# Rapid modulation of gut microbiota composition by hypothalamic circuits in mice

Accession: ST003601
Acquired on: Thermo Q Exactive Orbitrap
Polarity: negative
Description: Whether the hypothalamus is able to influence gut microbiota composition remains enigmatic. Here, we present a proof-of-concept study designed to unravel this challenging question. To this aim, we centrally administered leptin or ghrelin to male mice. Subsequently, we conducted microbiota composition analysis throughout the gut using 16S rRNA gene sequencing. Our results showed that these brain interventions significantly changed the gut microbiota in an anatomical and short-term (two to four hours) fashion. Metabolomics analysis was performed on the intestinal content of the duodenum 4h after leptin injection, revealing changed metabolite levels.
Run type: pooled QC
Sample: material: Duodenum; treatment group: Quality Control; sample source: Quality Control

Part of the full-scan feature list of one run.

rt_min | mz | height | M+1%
26.04 | 104.036 | 3.8e4 | -
26.10 | 91.028 | 2.7e5 | -
26.10 | 195.907 | 8.1e4 | -
26.10 | 90.989 | 7.9e4 | -
26.10 | 194.083 | 5.5e4 | -
26.15 | 182.983 | 1.9e5 | -
26.15 | 139.874 | 4.1e4 | -
26.15 | 357.890 | 3.0e4 | -
26.21 | 170.885 | 9.7e4 | -
26.21 | 423.275 | 4.9e4 | -
26.21 | 188.859 | 4.3e4 | -
26.21 | 187.930 | 2.5e4 | -
26.26 | 224.909 | 1.9e5 | -
26.26 | 91.991 | 8.1e4 | -
26.26 | 189.871 | 6.5e4 | -
26.26 | 219.015 | 3.5e4 | -
26.26 | 181.038 | 3.1e4 | -
26.26 | 130.088 | 3.0e4 | -
26.26 | 666.163 | 2.9e4 | -
26.31 | 83.026 | 1.6e5 | -
26.31 | 240.911 | 1.1e5 | -
26.31 | 182.898 | 5.8e4 | -
26.31 | 159.079 | 4.8e4 | -
26.31 | 467.301 | 4.4e4 | -
26.31 | 451.270 | 3.3e4 | -
26.37 | 197.890 | 2.1e5 | -
26.37 | 90.986 | 7.5e4 | -
26.37 | 128.879 | 5.4e4 | -
26.37 | 313.239 | 5.3e4 | -
26.37 | 119.036 | 4.3e4 | -
26.37 | 187.109 | 4.0e4 | -
26.37 | 171.079 | 4.0e4 | -
26.37 | 124.016 | 3.9e4 | -
26.37 | 282.941 | 3.6e4 | -
26.37 | 235.926 | 3.6e4 | -
26.42 | 91.015 | 1.5e5 | -
26.42 | 174.830 | 5.5e4 | -
26.42 | 124.911 | 2.9e4 | -
26.47 | 90.981 | 3.7e5 | -
26.47 | 205.840 | 6.1e4 | -
26.47 | 299.931 | 4.2e4 | -
26.47 | 299.919 | 2.7e4 | -
26.53 | 116.930 | 1.9e5 | -
26.53 | 159.973 | 9.4e4 | -
26.53 | 91.016 | 9.0e4 | -
26.53 | 403.307 | 3.4e4 | -
26.58 | 141.869 | 4.5e5 | -
26.58 | 190.860 | 2.3e5 | -
26.58 | 94.012 | 6.4e4 | -
26.58 | 214.954 | 5.2e4 | -
26.58 | 153.901 | 4.6e4 | -
26.58 | 187.099 | 4.6e4 | -
26.58 | 313.931 | 3.7e4 | -
26.64 | 68.996 | 5.9e5 | -
26.64 | 143.866 | 2.7e5 | -
26.64 | 182.982 | 2.2e5 | -
26.64 | 182.981 | 1.6e5 | -
26.64 | 237.951 | 5.1e4 | -
26.64 | 136.896 | 4.0e4 | -
26.64 | 376.877 | 3.6e4 | -
26.64 | 245.902 | 3.3e4 | -
26.64 | 134.051 | 3.0e4 | -
26.69 | 91.028 | 3.8e5 | -
26.69 | 187.855 | 6.6e4 | -
26.69 | 225.000 | 6.5e4 | -
26.69 | 157.972 | 4.7e4 | -
26.69 | 238.932 | 4.4e4 | -
26.69 | 245.904 | 2.2e4 | -
26.74 | 183.005 | 4.9e4 | -
26.74 | 101.026 | 3.8e4 | -
26.74 | 162.895 | 3.3e4 | -
26.74 | 297.113 | 3.0e4 | -
26.85 | 236.954 | 5.9e4 | -
26.85 | 193.036 | 5.4e4 | -
26.85 | 125.874 | 5.2e4 | -
26.90 | 207.919 | 2.2e5 | -
26.90 | 213.884 | 1.9e5 | -
26.90 | 187.853 | 1.0e5 | -
26.90 | 183.005 | 6.7e4 | -
26.90 | 146.962 | 6.5e4 | -
26.95 | 63.993 | 8.8e4 | -
26.95 | 104.036 | 4.0e4 | -
26.95 | 180.067 | 2.3e4 | -
27.01 | 146.961 | 9.6e4 | -
27.01 | 184.895 | 4.3e4 | -
27.01 | 202.930 | 2.8e4 | -
27.01 | 164.048 | 2.7e4 | -
27.06 | 86.000 | 5.5e5 | -
27.06 | 188.862 | 3.9e5 | -
27.06 | 182.983 | 2.3e5 | -
27.06 | 316.910 | 6.6e4 | -
27.06 | 148.981 | 4.7e4 | -
27.06 | 450.287 | 3.4e4 | -
27.11 | 235.954 | 4.6e5 | -
27.11 | 157.977 | 2.0e5 | -
27.11 | 332.895 | 1.4e5 | -
27.11 | 317.830 | 1.1e5 | -
27.11 | 210.932 | 8.9e4 | -
27.11 | 126.882 | 8.8e4 | -
27.11 | 136.911 | 8.6e4 | -
27.11 | 278.857 | 5.9e4 | -
27.11 | 183.005 | 5.8e4 | -
27.11 | 486.876 | 5.6e4 | -
27.11 | 117.930 | 4.4e4 | -
27.11 | 270.935 | 3.5e4 | -
27.11 | 160.836 | 3.2e4 | -
27.17 | 401.899 | 1.3e5 | -
27.17 | 187.871 | 9.1e4 | -
27.17 | 178.921 | 5.0e4 | -
27.17 | 459.857 | 3.6e4 | -
27.17 | 73.971 | 3.3e4 | -
27.17 | 196.921 | 3.1e4 | -
27.17 | 201.907 | 2.6e4 | -
27.22 | 349.858 | 5.9e4 | -
27.22 | 191.011 | 3.1e4 | -
27.28 | 347.861 | 9.8e4 | -
27.28 | 92.011 | 9.7e4 | -
27.28 | 145.863 | 5.8e4 | -
27.28 | 160.917 | 4.7e4 | -
27.28 | 266.925 | 4.2e4 | -
27.28 | 182.922 | 3.9e4 | -
27.28 | 162.877 | 2.6e4 | -
27.33 | 208.935 | 2.3e5 | -
27.33 | 172.959 | 1.0e5 | -
27.33 | 165.838 | 6.8e4 | -
27.33 | 92.035 | 6.2e4 | -
27.33 | 205.840 | 4.6e4 | -
27.33 | 188.859 | 3.3e4 | -
27.33 | 134.051 | 2.9e4 | -
27.33 | 780.436 | 2.7e4 | -
27.38 | 246.895 | 3.8e4 | -
27.38 | 233.930 | 3.8e4 | -
27.38 | 125.001 | 3.6e4 | -
27.38 | 324.836 | 3.3e4 | -
27.44 | 187.872 | 8.4e4 | -
27.44 | 118.017 | 4.2e4 | -
27.44 | 152.000 | 2.3e4 | -
27.49 | 90.991 | 8.7e4 | -
27.49 | 232.932 | 8.3e4 | -
27.49 | 163.930 | 3.4e4 | -
27.49 | 282.941 | 3.0e4 | -
27.49 | 299.919 | 2.8e4 | -
27.54 | 172.869 | 1.1e5 | -
27.54 | 432.839 | 4.1e4 | -
27.54 | 183.849 | 3.9e4 | -
27.54 | 327.095 | 3.3e4 | -
27.54 | 204.932 | 3.0e4 | -
27.60 | 180.901 | 1.9e5 | -
27.60 | 262.883 | 1.3e5 | -
27.60 | 91.015 | 1.1e5 | -
27.60 | 322.839 | 6.6e4 | -
27.60 | 194.104 | 5.5e4 | -
27.60 | 376.877 | 5.3e4 | -
27.60 | 115.041 | 5.3e4 | -
27.60 | 128.039 | 4.1e4 | -
27.60 | 112.042 | 3.7e4 | -
27.60 | 159.079 | 3.3e4 | -
27.65 | 91.027 | 2.7e5 | -
27.65 | 170.872 | 1.6e5 | -
27.65 | 181.948 | 9.2e4 | -
27.65 | 136.053 | 3.3e4 | -
27.65 | 160.916 | 3.3e4 | -
27.65 | 502.850 | 3.1e4 | -
27.65 | 164.958 | 2.8e4 | -
27.65 | 164.073 | 2.4e4 | -
27.70 | 110.001 | 4.0e4 | -
27.70 | 164.833 | 3.2e4 | -
27.70 | 98.026 | 3.0e4 | -
27.70 | 61.975 | 2.6e4 | -
27.76 | 267.848 | 6.2e4 | -
27.76 | 101.026 | 5.4e4 | -
27.76 | 130.993 | 5.0e4 | -
27.76 | 181.901 | 3.8e4 | -
27.76 | 265.912 | 3.7e4 | -
27.81 | 289.068 | 3.9e4 | -
27.81 | 181.038 | 3.6e4 | -
27.81 | 209.935 | 3.4e4 | -
27.81 | 448.812 | 3.0e4 | -
27.86 | 218.877 | 2.6e5 | -
27.86 | 90.980 | 2.5e5 | -
27.86 | 183.005 | 9.5e4 | -
27.86 | 265.850 | 8.8e4 | -
27.86 | 237.861 | 7.0e4 | -
27.86 | 112.991 | 6.0e4 | -
27.86 | 229.938 | 5.6e4 | -
27.86 | 453.304 | 5.4e4 | -
27.86 | 220.927 | 5.4e4 | -
27.86 | 191.020 | 5.1e4 | -
27.86 | 336.817 | 3.5e4 | -
27.86 | 365.832 | 3.2e4 | -
27.86 | 119.036 | 3.0e4 | -
27.86 | 191.108 | 2.7e4 | -
27.86 | 129.938 | 2.6e4 | -
27.92 | 182.982 | 2.7e5 | -
27.92 | 374.880 | 1.1e5 | -
27.92 | 187.871 | 7.1e4 | -
27.92 | 187.935 | 6.4e4 | -
27.92 | 295.820 | 5.5e4 | -
27.92 | 118.024 | 3.3e4 | -
27.97 | 203.937 | 8.0e4 | -
27.97 | 187.872 | 6.5e4 | -
27.97 | 392.851 | 4.5e4 | -
27.97 | 124.042 | 3.6e4 | -
27.97 | 434.835 | 3.0e4 | -
28.02 | 188.950 | 3.8e4 | -
28.08 | 166.834 | 1.6e5 | -
28.08 | 320.842 | 6.0e4 | -
28.08 | 146.029 | 3.6e4 | -
28.08 | 432.839 | 3.3e4 | -
28.13 | 289.902 | 2.5e5 | -
28.13 | 161.844 | 2.1e5 | -
28.13 | 186.865 | 1.6e5 | -
28.13 | 220.874 | 1.0e5 | -
28.13 | 390.854 | 7.1e4 | -
28.13 | 132.031 | 5.0e4 | -
28.13 | 147.971 | 4.6e4 | -
28.13 | 275.906 | 3.1e4 | -
28.13 | 62.993 | 2.5e4 | -
28.18 | 158.848 | 3.6e5 | -
28.18 | 163.841 | 1.5e5 | -
28.18 | 146.973 | 9.2e4 | -
28.18 | 417.873 | 8.1e4 | -
28.18 | 112.991 | 6.5e4 | -
28.18 | 348.869 | 3.9e4 | -
28.18 | 123.063 | 3.5e4 | -
28.23 | 316.921 | 3.6e5 | -
28.23 | 363.835 | 6.3e4 | -
28.23 | 222.830 | 4.6e4 | -
28.23 | 94.012 | 4.3e4 | -
28.29 | 259.816 | 3.5e5 | -
28.29 | 305.876 | 9.3e4 | -
28.29 | 154.929 | 4.8e4 | -
28.29 | 207.838 | 4.5e4 | -
28.29 | 219.015 | 2.3e4 | -
28.34 | 229.004 | 1.5e5 | -
28.34 | 315.833 | 1.2e5 | -
28.34 | 219.846 | 1.1e5 | -
28.34 | 291.899 | 9.9e4 | -
28.34 | 221.843 | 9.6e4 | -
28.34 | 193.855 | 6.1e4 | -
28.34 | 224.828 | 5.2e4 | -
28.34 | 280.854 | 4.7e4 | -
28.34 | 282.841 | 4.4e4 | -
28.34 | 201.803 | 4.3e4 | -
28.34 | 117.057 | 2.6e4 | -
28.34 | 188.011 | 2.5e4 | -
28.40 | 264.880 | 9.4e4 | -
28.40 | 256.822 | 7.5e4 | -
28.40 | 147.006 | 3.6e4 | -
28.40 | 239.859 | 3.0e4 | -
28.45 | 112.042 | 3.8e4 | -
28.45 | 171.067 | 3.0e4 | -
28.50 | 182.997 | 2.0e5 | -
28.50 | 249.922 | 7.5e4 | -
28.50 | 94.973 | 4.1e4 | -
28.50 | 193.036 | 3.6e4 | -
28.50 | 376.877 | 3.3e4 | -
28.50 | 467.301 | 3.3e4 | -
28.50 | 144.979 | 3.3e4 | -
28.50 | 260.816 | 3.2e4 | -
28.55 | 187.943 | 9.8e4 | -
28.55 | 145.951 | 7.0e4 | -
28.55 | 112.991 | 6.4e4 | -
28.55 | 205.840 | 4.7e4 | -
28.55 | 185.057 | 3.8e4 | -
28.55 | 375.276 | 3.3e4 | -
28.55 | 201.125 | 3.1e4 | -
28.61 | 182.998 | 2.7e5 | -
28.61 | 159.846 | 8.1e4 | -
28.61 | 192.068 | 3.6e4 | -
28.61 | 160.917 | 3.5e4 | -
28.61 | 154.027 | 3.1e4 | -
28.66 | 146.961 | 8.8e4 | -
28.66 | 182.923 | 5.9e4 | -
28.66 | 171.079 | 3.6e4 | -
28.66 | 115.041 | 3.3e4 | -
28.66 | 244.986 | 2.9e4 | -
28.66 | 143.073 | 2.8e4 | -
28.66 | 62.001 | 2.7e4 | -
28.66 | 134.037 | 2.7e4 | -
28.66 | 299.919 | 2.3e4 | -
28.71 | 182.982 | 3.7e5 | -
28.71 | 61.986 | 1.0e5 | -
28.71 | 258.819 | 7.7e4 | -
28.71 | 253.827 | 7.1e4 | -
28.71 | 261.813 | 7.0e4 | -
28.71 | 246.927 | 4.0e4 | -
28.71 | 139.874 | 3.1e4 | -
28.71 | 134.051 | 2.6e4 | -
28.71 | 410.162 | 2.6e4 | -
28.71 | 284.838 | 2.4e4 | -
28.77 | 66.010 | 3.0e5 | -
28.77 | 91.017 | 6.7e4 | -
28.77 | 336.816 | 4.0e4 | -
28.82 | 124.042 | 3.7e4 | -
28.82 | 293.823 | 3.4e4 | -
28.82 | 110.026 | 3.3e4 | -
28.82 | 174.042 | 2.8e4 | -
28.82 | 122.977 | 2.6e4 | -
28.87 | 182.974 | 5.0e4 | -
28.87 | 113.026 | 4.9e4 | -
28.87 | 154.016 | 4.0e4 | -
28.87 | 339.928 | 1.8e4 | -
28.93 | 181.939 | 8.2e4 | -
28.93 | 202.930 | 4.0e4 | -
28.93 | 247.989 | 3.5e4 | -
28.93 | 251.838 | 2.5e4 | -
28.98 | 91.016 | 7.5e4 | -
28.98 | 181.901 | 4.0e4 | -
28.98 | 187.873 | 2.8e4 | -
28.98 | 188.011 | 2.3e4 | -
29.03 | 146.973 | 9.0e4 | -
29.03 | 143.036 | 2.2e4 | -
29.08 | 63.993 | 1.1e5 | -
29.08 | 158.058 | 3.5e4 | -
29.08 | 120.929 | 2.9e4 | -
29.08 | 289.067 | 2.6e4 | -
29.14 | 338.813 | 2.7e4 | -
29.14 | 233.930 | 2.0e4 | -
29.19 | 159.079 | 1.9e4 | -
29.24 | 66.010 | 2.9e5 | -
29.24 | 182.923 | 6.2e4 | -
29.24 | 467.302 | 3.2e4 | -
29.24 | 99.927 | 3.1e4 | -
29.24 | 164.073 | 3.1e4 | -
29.24 | 262.937 | 2.8e4 | -
29.24 | 365.832 | 2.4e4 | -
29.30 | 137.000 | 4.5e4 | -
29.30 | 100.005 | 3.9e4 | -
29.35 | 255.010 | 3.6e4 | -
29.35 | 94.012 | 3.0e4 | -
29.35 | 450.286 | 2.8e4 | -
29.35 | 164.892 | 2.7e4 | -
29.40 | 182.998 | 2.8e5 | -
29.40 | 90.981 | 2.2e5 | -
29.40 | 146.962 | 6.9e4 | -
29.40 | 110.977 | 3.9e4 | -
29.40 | 112.042 | 3.2e4 | -
29.40 | 194.083 | 3.1e4 | -
29.40 | 101.026 | 3.0e4 | -
29.40 | 147.015 | 2.2e4 | -
29.46 | 182.982 | 3.5e5 | -
29.46 | 61.986 | 7.4e4 | -
29.46 | 91.021 | 4.7e4 | -
29.51 | 183.005 | 1.0e5 | -
29.51 | 119.950 | 4.8e4 | -
29.51 | 193.855 | 3.5e4 | -
29.51 | 173.010 | 2.9e4 | -
29.51 | 247.989 | 2.9e4 | -
29.51 | 124.042 | 2.4e4 | -
29.51 | 282.941 | 2.3e4 | -
29.56 | 90.986 | 3.0e4 | -
29.62 | 182.981 | 3.5e5 | -
29.62 | 112.983 | 5.9e4 | -
29.62 | 167.047 | 3.0e4 | -
29.62 | 117.057 | 2.5e4 | -
29.62 | 201.998 | 2.5e4 | -
29.62 | 144.979 | 1.9e4 | -
29.67 | 140.987 | 1.2e5 | -
29.67 | 94.017 | 3.6e4 | -
29.67 | 191.108 | 2.9e4 | -
29.67 | 156.067 | 2.7e4 | -
29.67 | 236.005 | 2.4e4 | -
29.67 | 336.816 | 2.3e4 | -
29.72 | 229.010 | 8.4e4 | -
29.72 | 183.058 | 4.7e4 | -
29.72 | 155.011 | 2.8e4 | -
29.72 | 164.995 | 2.2e4 | -
29.72 | 169.063 | 2.0e4 | -
29.78 | 229.006 | 2.1e5 | -
29.78 | 112.991 | 6.6e4 | -
29.78 | 72.943 | 6.0e4 | -
29.78 | 120.022 | 3.7e4 | -
29.78 | 144.047 | 2.3e4 | -
29.83 | 182.998 | 3.0e5 | -
29.89 | 182.983 | 4.6e5 | -
29.89 | 140.011 | 6.5e4 | -
29.89 | 173.048 | 3.8e4 | -
29.89 | 181.038 | 3.5e4 | -
29.89 | 99.927 | 3.4e4 | -
29.89 | 213.938 | 1.9e4 | -
29.89 | 112.897 | 1.8e4 | -
29.94 | 132.986 | 2.4e4 | -
29.94 | 177.042 | 2.4e4 | -
29.94 | 173.058 | 2.1e4 | -
29.99 | 82.972 | 4.4e5 | -
29.99 | 83.026 | 4.1e5 | -
29.99 | 146.961 | 6.1e4 | -
29.99 | 157.052 | 3.3e4 | -
29.99 | 267.021 | 2.7e4 | -
29.99 | 350.126 | 2.5e4 | -
29.99 | 68.014 | 2.4e4 | -
30.05 | 91.991 | 4.8e4 | -
30.05 | 92.011 | 3.8e4 | -
30.05 | 171.079 | 3.0e4 | -
30.10 | 182.997 | 3.6e5 | -
30.10 | 91.027 | 1.6e5 | -
30.10 | 229.087 | 3.7e4 | -
30.10 | 158.058 | 3.2e4 | -
30.10 | 162.914 | 2.1e4 | -
